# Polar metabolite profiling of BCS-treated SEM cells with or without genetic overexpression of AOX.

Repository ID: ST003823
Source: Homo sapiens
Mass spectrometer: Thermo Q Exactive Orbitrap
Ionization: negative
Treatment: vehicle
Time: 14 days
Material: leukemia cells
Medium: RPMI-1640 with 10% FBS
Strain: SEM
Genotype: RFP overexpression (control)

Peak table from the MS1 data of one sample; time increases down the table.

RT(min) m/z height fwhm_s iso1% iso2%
10.10 130.999 2.7e5 24 - -
10.10 284.268 2.1e5 440 - -
10.10 343.029 1.8e5 18 - -
10.10 175.016 1.1e5 9 - -
10.10 187.061 9.2e4 35 - -
10.10 539.001 7.4e4 15 25 -
10.10 163.113 6.5e4 61 - -
10.10 224.028 6.5e4 5 - -
10.10 118.030 6.4e4 9 - -
10.10 439.012 6.4e4 15 - -
10.10 358.993 6.4e4 15 - -
10.10 301.018 6.4e4 14 - -
10.10 250.987 6.2e4 8 - -
10.11 361.039 1.5e5 15 - -
10.11 487.021 8.3e4 18 - -
10.11 377.017 7.6e4 14 - -
10.12 390.036 1.0e6 18 - -
10.12 365.054 5.8e5 9 - -
10.12 443.014 5.6e5 15 17 4
10.12 347.043 4.0e5 8 12 -
10.12 217.016 2.7e5 19 - -
10.12 127.999 2.1e5 31 - -
10.12 403.063 2.0e5 16 - -
10.12 281.028 1.7e5 19 - -
10.12 461.024 1.5e5 15 20 -
10.12 294.994 1.4e5 23 - -
10.12 385.052 1.1e5 14 - -
10.12 364.057 1.1e5 9 - -
10.12 346.047 9.6e4 12 - -
10.12 150.002 8.7e4 42 - -
10.12 216.020 7.6e4 11 - -
10.12 635.045 7.1e4 8 - -
10.12 640.032 6.8e4 14 - -
10.14 381.542 6.2e4 11 - -
10.15 88.012 2.6e5 19 - -
10.15 520.990 2.4e5 12 - -
10.15 405.029 2.3e5 20 - -
10.15 131.024 1.7e5 18 - -
10.15 118.023 1.4e5 14 - -
10.15 481.039 1.2e5 9 14 -
10.15 617.033 9.5e4 11 13 -
10.15 103.040 9.1e4 38 - -
10.15 505.030 8.3e4 16 - -
10.15 242.176 7.7e4 14 - -
10.15 217.035 6.0e4 11 - -
10.17 628.059 1.4e5 12 - -
10.17 361.019 9.3e4 11 - -
10.17 346.056 9.0e4 22 - -
10.17 258.038 8.7e4 11 - -
10.17 609.086 8.4e4 11 - -
10.17 323.029 6.8e4 11 - -
10.17 147.078 6.5e4 9 - -
10.17 145.087 6.5e4 39 - -
10.17 366.057 6.4e4 9 - -
10.17 88.040 5.7e4 30 - -
10.17 233.030 5.6e4 8 - -
10.17 221.082 5.5e4 6 - -
10.20 302.534 6.3e5 9 7 -
10.20 191.011 1.9e5 15 - -
10.20 820.087 1.4e5 11 - -
10.20 177.040 1.0e5 30 - -
10.20 390.981 6.3e4 45 - -
10.20 153.092 6.1e4 50 - -
10.20 447.993 5.9e4 20 - -
10.22 426.955 5.4e5 21 - -
10.22 341.073 4.7e5 26 13 -
10.22 424.042 4.0e5 20 - -
10.22 608.080 3.3e5 12 - -
10.22 613.143 2.3e5 9 36 7
10.22 395.027 1.5e5 21 - -
10.22 253.050 8.7e4 6 - -
10.22 251.017 7.5e4 18 - -
10.22 213.002 7.1e4 9 - -
10.22 141.056 7.0e4 12 - -
10.22 454.571 6.3e4 8 - -
10.22 481.541 6.1e4 8 - -
10.22 379.030 5.8e4 12 - -
10.22 92.025 5.6e4 23 - -
10.24 245.971 1.3e6 13 9 5
10.24 426.957 3.1e5 21 - -
10.25 375.038 1.4e6 3 13 -
10.25 393.049 1.0e6 3 16 -
10.25 364.991 7.4e5 3 11 7
10.25 368.056 5.0e5 4 - -
10.25 259.985 4.9e5 5 - -
10.25 138.986 4.6e5 6 - -
10.25 146.046 4.0e5 6 - -
10.25 374.042 3.2e5 3 - -
10.25 392.052 3.1e5 6 - -
10.25 175.032 2.8e5 6 - -
10.25 303.035 1.7e5 12 25 -
10.25 305.051 1.5e5 4 - -
10.25 96.977 1.5e5 74 - -
10.25 175.087 1.5e5 6 - -
10.25 201.113 1.2e5 166 - -
10.25 320.063 1.0e5 20 - -
10.25 111.020 1.0e5 27 - -
10.25 506.059 9.6e4 3 - -
10.25 313.004 9.6e4 7 - -
10.25 135.971 8.6e4 33 - -
10.25 331.072 7.4e4 3 - -
10.25 541.085 7.1e4 5 - -
10.25 74.025 7.1e4 6 - -
10.25 440.999 6.8e4 17 - -
10.25 321.001 6.6e4 5 - -
10.25 197.972 6.4e4 6 - -
10.25 227.961 6.0e4 12 - -
10.25 138.015 6.0e4 11 - -
10.25 102.056 6.0e4 6 - -
10.25 169.124 6.0e4 18 - -
10.25 204.999 5.5e4 8 - -
10.25 223.134 5.5e4 14 - -
10.27 102.028 7.6e4 29 - -
10.27 427.959 6.9e4 20 - -
10.29 407.028 1.1e6 18 12 -
10.30 406.031 3.1e5 12 - -
10.30 95.980 1.9e5 173 - -
10.30 426.041 1.6e5 17 - -
10.30 173.118 7.7e4 54 - -
10.30 167.038 7.5e4 61 - -
10.30 417.052 7.4e4 8 - -
10.30 154.981 6.8e4 14 - -
10.30 372.971 6.6e4 16 - -
10.32 365.009 8.0e4 16 - -
10.32 453.993 8.0e4 8 20 -
10.32 424.026 7.5e4 7 - -
10.35 105.019 1.1e6 64 - -
10.35 115.076 8.7e5 36 - -
10.35 755.081 2.1e5 12 25 -
10.35 421.024 1.6e5 11 - -
10.35 247.031 1.2e5 9 - -
10.35 399.042 1.2e5 8 - -
10.35 377.034 1.0e5 11 - -
10.35 164.035 6.7e4 11 - -
10.35 439.035 5.6e4 8 - -
10.37 423.022 4.9e5 8 - -
10.37 415.037 1.6e5 6 26 -
10.37 422.026 1.4e5 10 - -
10.37 459.001 8.0e4 9 15 -
10.37 197.911 6.7e4 6 - -
10.37 381.006 6.6e4 10 - -
10.37 221.082 5.8e4 7 - -
10.37 138.015 5.7e4 18 - -
10.40 228.997 3.4e5 12 9 -
10.40 437.020 2.0e5 8 11 -
10.40 310.988 8.8e4 12 - -
10.40 102.020 7.1e4 23 - -
10.40 84.009 5.6e4 9 - -
10.42 213.150 6.4e4 46 - -
10.45 366.068 1.3e5 28 - -
10.45 213.186 1.2e5 163 - -
10.45 175.033 1.2e5 6 - -
10.45 578.960 6.3e4 22 - -
10.45 122.033 5.9e4 18 - -
10.45 388.966 5.7e4 11 - -
10.48 112.988 5.8e5 15 - -
10.48 74.991 2.3e5 91 - -
10.48 172.958 1.5e5 34 - -
10.48 294.083 1.2e5 25 - -
10.48 173.082 1.1e5 118 - -
10.48 174.041 5.9e4 31 - -
10.50 347.041 5.8e4 10 - -
10.50 257.981 1.4e6 3 - -
10.50 364.991 1.0e6 3 12 9
10.50 375.038 4.2e5 3 14 -
10.50 359.043 4.1e5 3 15 -
10.50 351.057 3.3e5 3 - -
10.50 393.048 2.5e5 3 - -
10.50 175.032 2.4e5 6 - -
10.50 138.986 2.1e5 6 - -
10.50 426.937 2.0e5 6 - -
10.50 427.054 1.9e5 4 - -
10.50 503.054 1.4e5 3 - -
10.50 373.039 1.3e5 3 - -
10.50 374.042 1.3e5 3 - -
10.50 392.036 1.2e5 5 - -
10.50 358.046 1.1e5 6 - -
10.50 350.975 1.0e5 6 - -
10.50 260.993 9.6e4 6 - -
10.50 278.998 9.2e4 15 - -
10.50 197.007 8.0e4 15 - -
10.50 295.885 7.9e4 4 - -
10.50 155.071 7.7e4 46 - -
10.50 197.999 7.4e4 11 - -
10.50 130.051 7.1e4 17 - -
10.50 174.017 6.8e4 50 - -
10.50 185.987 6.1e4 18 - -
10.50 229.976 6.0e4 6 - -
10.50 168.984 5.6e4 35 - -
10.50 154.003 5.5e4 8 - -
10.53 103.004 2.2e5 14 - -
10.55 381.981 1.1e5 14 - -
10.57 306.985 4.8e5 3 14 -
10.57 257.981 3.0e5 3 - -
10.57 359.043 2.3e5 5 - -
10.58 112.988 5.7e5 12 - -
10.58 172.025 2.0e5 11 - -
10.58 175.033 1.7e5 12 - -
10.58 349.041 1.6e5 14 - -
10.58 361.023 1.3e5 11 - -
10.58 86.025 1.1e5 17 - -
10.58 261.109 1.1e5 9 - -
10.58 124.023 8.4e4 44 - -
10.58 122.033 6.8e4 20 - -
10.58 159.103 6.3e4 44 - -
10.58 337.041 6.0e4 13 - -
10.60 333.059 5.3e5 8 11 -
10.60 259.022 2.1e5 9 - -
10.60 175.016 1.6e5 8 - -
10.60 323.062 1.5e5 23 19 -
10.60 145.123 6.0e4 20 - -
10.60 463.073 5.8e4 11 - -
10.63 365.036 5.2e5 18 - -
10.63 201.004 3.5e5 21 - -
10.63 166.054 2.0e5 172 - -
10.63 197.977 2.0e5 28 - -
10.63 363.074 1.1e5 11 - -
10.63 219.968 1.1e5 24 - -
10.63 235.014 9.4e4 11 - -
10.63 78.959 8.5e4 8 - -
10.63 199.134 8.2e4 40 - -
10.63 193.035 7.6e4 17 - -
10.63 229.035 6.5e4 13 - -
10.63 377.017 6.4e4 9 - -
10.65 161.046 1.0e6 12 - -
10.65 359.120 3.6e5 8 17 7
10.65 236.988 3.1e5 9 3 -
10.65 395.064 2.7e5 8 - -
10.65 239.077 2.2e5 12 15 -
10.65 367.105 2.1e5 8 14 -
10.65 283.030 2.1e5 11 - -
10.65 397.080 1.7e5 8 - -
10.65 133.009 1.7e5 11 - -
10.65 125.024 1.7e5 17 - -
10.65 365.054 1.4e5 5 - -
10.65 379.069 1.4e5 14 - -
10.65 215.033 1.3e5 11 - -
10.65 277.033 1.2e5 8 - -
10.65 221.060 1.2e5 12 - -
10.65 141.019 9.7e4 14 - -
10.65 159.030 9.2e4 18 - -
10.65 235.992 8.9e4 10 - -
10.65 200.174 7.9e4 59 - -
10.65 138.014 6.4e4 14 - -
10.65 285.019 6.1e4 9 - -
10.65 97.029 6.1e4 27 - -
10.65 282.034 5.9e4 11 - -
10.65 866.130 5.7e4 11 - -
10.65 163.073 5.7e4 8 - -
10.65 364.057 5.5e4 6 - -
10.67 318.035 1.5e5 9 15 -
10.67 394.068 6.2e4 7 - -
10.68 275.021 9.1e5 5 10 -
10.68 143.108 9.0e5 14 - -
10.68 99.009 7.2e5 17 - -
10.68 320.067 4.5e5 6 - -
10.68 333.027 4.1e5 8 14 -
10.68 351.038 3.2e5 8 12 -
10.68 201.038 3.1e5 14 - -
10.68 274.025 2.1e5 5 - -
10.68 314.965 1.8e5 8 9 -
10.68 170.994 1.6e5 9 - -
10.68 332.031 1.3e5 8 - -
10.68 319.012 1.3e5 6 - -
10.68 315.017 1.2e5 8 6 -
10.68 308.992 1.1e5 5 - -
10.68 303.036 1.1e5 12 - -
10.68 174.947 1.1e5 12 - -
10.68 366.040 8.6e4 16 - -
10.68 350.041 8.0e4 8 - -
10.68 177.004 7.9e4 18 - -
10.68 179.063 7.5e4 11 - -
10.68 154.996 6.6e4 8 - -
10.68 361.007 6.5e4 10 - -
10.68 386.970 6.5e4 5 - -
10.68 92.025 5.9e4 17 - -
10.70 299.015 1.8e5 11 19 -
10.70 96.970 9.7e5 37 - -
10.70 309.046 4.7e5 13 10 -
10.70 316.036 3.7e5 9 - -
10.70 307.031 2.5e5 9 - -
10.70 133.055 1.3e5 9 - -
10.70 72.993 9.5e4 18 - -
10.70 116.983 9.3e4 50 - -
10.70 273.073 9.2e4 9 - -
10.70 216.928 7.1e4 9 - -
10.70 345.058 7.0e4 9 - -
10.70 305.032 6.8e4 9 - -
10.70 162.049 6.8e4 14 - -
10.70 382.551 6.6e4 11 - -
10.70 275.041 6.3e4 14 - -
10.70 219.036 6.0e4 11 - -
10.70 175.086 5.8e4 31 - -
10.73 115.076 8.6e5 35 - -
10.73 307.213 6.8e4 13 - -
10.76 380.048 5.5e4 14 - -
10.78 321.047 6.2e4 20 - -
10.78 112.988 4.2e5 11 - -
10.78 380.065 3.3e5 10 13 -
10.78 197.977 2.4e5 18 - -
10.78 125.002 6.3e4 41 - -
10.78 142.051 6.2e4 60 - -
10.78 185.987 5.5e4 8 - -
10.78 259.046 5.5e4 6 - -
10.81 136.033 3.9e5 5 - -
10.81 168.991 3.1e5 11 - -
10.81 108.004 1.7e5 59 - -
10.81 198.060 9.9e4 17 - -
10.83 391.033 1.3e6 3 14 -
10.83 306.986 5.5e5 3 14 -
10.83 257.981 3.8e5 3 - -
10.83 349.022 3.4e5 14 - -
10.83 390.037 3.1e5 3 - -
10.83 364.991 2.7e5 3 16 -
10.83 406.031 1.3e5 38 - -
10.83 503.055 9.7e4 5 - -
10.83 348.026 9.2e4 15 - -
10.83 426.937 5.8e4 3 - -
10.83 407.028 4.9e5 7 13 -
10.83 425.038 3.3e5 6 - -
10.83 480.982 1.3e5 15 - -
10.83 217.035 1.1e5 17 - -
10.83 389.017 1.0e5 6 - -
10.83 249.062 7.8e4 7 - -
10.83 348.956 5.8e4 8 - -
10.85 377.013 1.4e5 8 20 -
10.85 393.012 1.2e5 8 - -
10.86 143.108 9.1e5 21 - -
10.86 88.988 3.1e5 17 - -
10.86 326.974 1.4e5 10 - -
10.86 445.053 1.2e5 10 - -
10.86 197.913 8.5e4 18 - -
10.86 328.937 7.0e4 9 - -
10.88 135.024 2.6e5 8 - -
10.88 437.006 1.1e5 11 - -
10.88 445.005 1.1e5 6 - -
10.88 390.955 7.1e4 6 - -
10.88 111.045 6.7e4 14 - -
10.90 459.001 4.1e5 9 - -
10.90 452.985 2.0e5 9 14 -
10.90 474.973 8.9e4 9 - -
10.91 228.996 4.9e5 14 9 -
10.91 135.071 2.0e5 6 - -
10.91 289.033 1.2e5 15 - -
10.91 93.001 1.0e5 155 - -
10.91 93.019 9.5e4 143 - -
10.91 497.055 7.0e4 8 - -
10.91 228.205 5.7e4 4 - -
10.93 279.233 1.2e5 5 - -
10.93 135.025 4.6e5 8 - -
10.93 365.084 2.8e5 21 14 -
10.93 157.012 2.4e5 47 - -
10.93 249.171 1.0e5 14 - -
10.93 363.068 8.3e4 18 - -
10.93 667.023 7.2e4 8 - -
10.93 460.005 7.0e4 7 - -
10.95 415.037 4.4e5 14 14 -
10.95 452.992 1.4e5 12 - -
10.95 423.247 5.6e4 8 - -
10.96 261.948 8.4e5 15 10 11
10.96 456.993 7.2e5 14 20 -
10.96 351.038 2.8e5 26 - -
10.96 182.997 2.0e5 11 - -
10.96 310.988 1.8e5 34 - -
10.96 279.051 1.5e5 15 - -
10.96 307.047 1.3e5 13 - -
10.96 72.993 1.1e5 14 - -
10.96 105.757 9.5e4 12 - -
10.96 422.794 7.3e4 12 - -
10.96 306.051 5.9e4 11 - -
10.98 89.024 1.0e6 40 - -
10.98 99.009 5.7e5 6 - -
10.98 751.964 2.1e5 14 - -
10.98 135.072 2.1e5 18 - -
10.98 367.486 8.6e4 11 46 -
10.98 116.080 8.0e4 53 - -
10.98 228.984 7.2e4 5 - -
10.98 220.147 6.5e4 6 - -
10.98 201.077 6.3e4 8 - -
11.01 735.982 7.3e5 15 34 19
11.01 332.062 2.5e5 16 - -
11.01 197.978 2.0e5 30 - -
11.01 438.982 1.8e5 9 - -
11.01 567.054 1.7e5 11 - -
11.01 534.969 1.5e5 11 - -
11.01 757.969 1.3e5 21 - -
11.01 112.999 7.4e4 146 - -
11.01 244.961 6.8e4 15 - -
11.01 122.033 6.2e4 11 - -
11.03 127.004 4.7e5 73 - -
11.03 282.020 1.7e5 11 - -
11.03 158.925 1.0e5 14 - -
11.03 795.056 8.1e4 12 - -
11.03 588.981 7.7e4 12 - -
11.03 159.030 6.7e4 12 - -
11.03 92.025 6.0e4 47 - -
11.03 589.979 5.7e4 11 - -
11.03 148.994 5.5e4 24 - -
11.05 426.022 1.1e6 16 - -
11.06 264.474 2.9e5 14 - -
